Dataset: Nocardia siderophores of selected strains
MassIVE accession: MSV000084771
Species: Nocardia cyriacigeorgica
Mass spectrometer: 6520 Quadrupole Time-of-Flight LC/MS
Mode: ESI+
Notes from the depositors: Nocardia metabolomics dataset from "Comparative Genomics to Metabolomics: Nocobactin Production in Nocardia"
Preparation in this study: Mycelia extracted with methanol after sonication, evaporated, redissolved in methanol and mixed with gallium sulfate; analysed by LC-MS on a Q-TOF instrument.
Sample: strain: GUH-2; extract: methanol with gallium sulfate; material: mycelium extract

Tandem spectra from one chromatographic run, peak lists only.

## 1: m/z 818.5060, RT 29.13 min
423.358 100
145.097 38
378.130 36
424.361 29
441.369 18
279.268 15
360.119 14
171.077 10
379.133 8
332.124 5

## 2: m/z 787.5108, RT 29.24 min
304.129 100
423.358 100
348.119 87
365.145 81
770.469 55
145.097 36
424.361 29
322.140 29
347.135 28
771.472 27

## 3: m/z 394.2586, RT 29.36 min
348.119 100
145.097 32
365.146 19
349.122 19
322.140 16
304.129 14
171.077 14
279.268 7
162.055 5

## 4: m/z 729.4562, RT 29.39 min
395.327 100
335.124 91
317.113 75
145.097 69
289.118 35
208.061 34
251.237 33
271.108 28
396.330 27
711.432 25

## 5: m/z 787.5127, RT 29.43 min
364.150 100
423.358 93
365.149 46
304.129 42
145.097 39
348.119 36
787.501 28
424.361 28
346.140 27
770.469 19

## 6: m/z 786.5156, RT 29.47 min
364.150 100
423.358 67
145.097 28
365.151 28
346.140 28
424.362 20
304.129 15
348.119 13
279.269 11
318.145 11

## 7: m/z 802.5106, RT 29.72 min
380.145 100
423.358 58
145.097 23
362.134 22
381.148 21
424.361 17
279.268 10
334.140 10
171.076 8
128.071 7

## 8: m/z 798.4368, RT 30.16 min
380.145 100
404.103 84
423.358 63
145.097 24
362.134 22
381.148 17
405.106 17
424.361 15
358.097 13
279.268 10

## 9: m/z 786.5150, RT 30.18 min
364.150 100
423.358 48
346.139 24
365.153 22
145.097 20
318.145 16
424.361 14
279.268 11
171.076 7
347.143 5

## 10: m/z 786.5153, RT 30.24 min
364.150 100
423.358 47
346.140 24
365.153 21
145.097 20
318.145 16
424.361 13
279.268 10
171.076 7
347.143 5

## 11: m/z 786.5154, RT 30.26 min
364.150 100
423.358 46
346.140 24
365.153 21
145.097 20
318.145 15
424.361 13
279.268 10
171.077 7
347.143 5

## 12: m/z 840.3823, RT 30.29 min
446.047 100
448.046 68
400.042 33
402.041 22
428.036 22
447.050 20
395.327 17
430.036 15
449.049 13
401.045 6

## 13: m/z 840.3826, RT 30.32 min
446.047 100
448.046 68
400.042 33
428.036 22
402.041 22
447.050 20
395.327 17
430.036 15
449.049 13
401.045 6

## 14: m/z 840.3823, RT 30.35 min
446.047 100
448.046 67
400.042 33
428.037 22
402.041 21
447.050 20
395.327 17
430.036 15
449.049 13
401.045 6

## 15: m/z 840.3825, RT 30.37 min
446.047 100
448.046 67
400.042 33
428.036 22
402.041 21
447.050 20
395.327 17
430.036 15
449.049 13
401.045 6

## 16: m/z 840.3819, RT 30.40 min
446.047 100
448.046 68
400.042 33
428.036 22
402.041 21
447.050 20
395.327 17
430.036 15
449.049 13
401.045 6

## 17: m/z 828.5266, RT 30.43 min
380.145 100
449.374 53
362.135 22
145.097 22
381.148 21
450.377 16
334.140 9
171.077 7
128.071 7
684.422 6

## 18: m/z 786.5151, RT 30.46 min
380.145 100
407.363 76
129.102 31
408.366 22
381.148 21
362.134 17
155.081 11
279.268 10
389.352 8
334.140 7

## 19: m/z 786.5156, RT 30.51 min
380.145 100
407.363 73
129.102 29
408.366 21
381.148 21
362.135 18
155.082 11
279.268 9
334.140 8
389.352 8

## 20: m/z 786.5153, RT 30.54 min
380.145 100
407.363 71
129.102 28
381.148 20
408.366 20
362.135 17
155.082 11
279.268 9
334.140 8
389.353 8

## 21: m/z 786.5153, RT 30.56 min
380.145 100
407.363 69
129.102 28
381.149 20
408.366 20
362.135 17
155.082 10
279.269 9
334.140 8
389.353 7

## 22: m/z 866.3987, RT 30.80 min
446.047 100
448.047 67
400.042 33
428.037 23
402.041 21
447.051 20
421.343 16
430.036 16
449.050 13
401.045 6

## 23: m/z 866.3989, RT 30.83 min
446.047 100
448.047 67
400.042 32
428.037 23
402.041 21
447.050 20
421.343 16
430.036 16
449.050 13
401.045 6

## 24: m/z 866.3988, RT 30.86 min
446.047 100
448.046 67
400.042 32
428.037 23
402.041 21
447.050 20
421.342 16
430.036 15
449.050 13
401.045 6

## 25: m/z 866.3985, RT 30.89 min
446.047 100
448.047 66
400.042 33
428.037 22
402.041 21
447.050 20
421.342 16
430.036 15
449.050 13
401.045 6

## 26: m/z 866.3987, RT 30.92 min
446.047 100
448.047 67
400.042 33
428.037 22
402.041 22
447.050 20
421.343 16
430.036 16
449.050 13
401.045 6

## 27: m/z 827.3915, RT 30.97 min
433.057 100
387.051 32
434.060 22
415.046 19
388.054 7
395.327 6
431.061 6
416.049 4

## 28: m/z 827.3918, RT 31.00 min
433.057 100
387.051 32
434.059 22
415.046 19
388.054 7
395.327 6
431.061 6
416.049 4

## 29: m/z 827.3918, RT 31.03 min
433.056 100
387.051 33
434.059 22
415.046 19
388.054 7
395.327 6
431.061 6
416.049 4

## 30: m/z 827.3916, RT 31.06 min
433.057 100
387.051 32
434.060 22
415.046 19
388.054 7
395.327 6
431.061 6
416.049 4

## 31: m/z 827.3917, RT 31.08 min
433.056 100
387.051 32
434.059 22
415.046 19
388.054 7
395.327 6
431.061 6
416.049 4

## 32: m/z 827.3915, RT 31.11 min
433.057 100
387.051 33
434.060 22
415.046 19
388.054 7
395.327 7
431.061 5
416.049 4

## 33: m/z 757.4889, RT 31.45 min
423.358 100
335.124 96
317.113 76
145.097 61
289.119 33
279.269 30
424.362 30
208.061 29
739.464 28
271.108 26

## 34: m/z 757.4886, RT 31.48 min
423.358 100
335.124 95
317.113 76
145.097 59
289.118 32
208.061 29
279.268 29
424.361 29
739.464 29
271.108 26

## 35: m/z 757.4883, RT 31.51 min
423.358 100
335.124 96
317.113 76
145.097 59
289.118 32
739.463 30
424.361 29
208.061 29
279.268 29
271.108 26

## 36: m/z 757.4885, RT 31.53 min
423.358 100
335.124 95
317.113 75
145.097 59
289.118 32
739.464 30
424.362 29
279.268 29
208.061 29
271.108 26

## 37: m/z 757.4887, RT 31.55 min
423.358 100
335.124 96
317.113 75
145.097 60
289.118 32
739.464 30
208.061 29
424.361 29
279.268 29
271.108 26

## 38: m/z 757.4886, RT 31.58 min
423.358 100
335.124 96
317.113 75
145.097 60
289.118 32
739.464 30
279.268 29
424.361 29
208.061 29
271.108 26

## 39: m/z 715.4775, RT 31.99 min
321.145 100
395.327 57
145.097 46
275.139 45
251.237 20
322.148 19
303.134 19
396.330 16
171.077 13
276.143 8

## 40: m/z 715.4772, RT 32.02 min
321.144 100
395.327 58
145.097 46
275.139 45
251.237 20
303.134 19
322.148 19
396.330 16
171.077 13
276.143 8

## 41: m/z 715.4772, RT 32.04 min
321.144 100
395.327 58
145.097 46
275.139 45
251.237 20
303.134 19
322.148 19
396.330 16
171.077 13
276.142 8

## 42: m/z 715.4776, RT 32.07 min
321.145 100
395.327 57
145.097 46
275.139 45
251.237 20
303.134 19
322.148 19
396.330 16
171.077 13
276.143 8

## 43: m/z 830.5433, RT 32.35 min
380.145 100
451.390 55
362.135 23
145.097 21
381.148 21
452.393 18
334.140 9
307.300 9
171.077 7
128.071 7

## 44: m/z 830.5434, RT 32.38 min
380.145 100
451.390 56
362.135 23
381.149 21
145.097 20
452.393 18
334.140 9
307.300 9
171.077 7
128.071 7

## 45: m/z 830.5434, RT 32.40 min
380.145 100
451.389 56
362.135 23
381.148 21
145.097 21
452.393 18
334.140 9
307.300 9
171.077 7
128.071 7

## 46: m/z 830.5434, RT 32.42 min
380.145 100
451.390 55
362.135 23
381.149 21
145.097 21
452.393 17
334.140 9
307.300 9
171.077 7
128.071 7

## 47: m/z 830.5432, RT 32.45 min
380.145 100
451.390 55
362.135 23
145.097 21
381.149 21
452.393 17
334.140 9
307.300 9
171.077 7
128.071 7

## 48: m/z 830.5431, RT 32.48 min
380.145 100
451.390 54
362.135 23
145.097 21
381.149 21
452.393 17
334.140 9
307.300 9
171.077 8
128.071 7

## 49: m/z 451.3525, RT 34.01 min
226.087 100
227.091 20
214.087 19
213.079 5

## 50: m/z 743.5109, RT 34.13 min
321.145 100
423.359 56
275.140 41
145.097 41
303.134 21
322.148 19
279.269 18
424.362 16
171.077 12
276.143 7

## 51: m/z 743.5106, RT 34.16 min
321.145 100
423.359 57
275.140 42
145.097 41
303.134 21
322.148 18
279.269 18
424.362 16
171.077 12
276.143 7

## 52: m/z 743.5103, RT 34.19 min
321.145 100
423.359 56
275.140 41
145.097 40
303.135 21
322.148 19
279.269 18
424.362 16
171.077 12
276.143 7

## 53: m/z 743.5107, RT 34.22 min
321.145 100
423.359 56
275.139 41
145.097 41
303.134 21
322.148 19
279.269 18
424.362 16
171.077 12
276.143 7
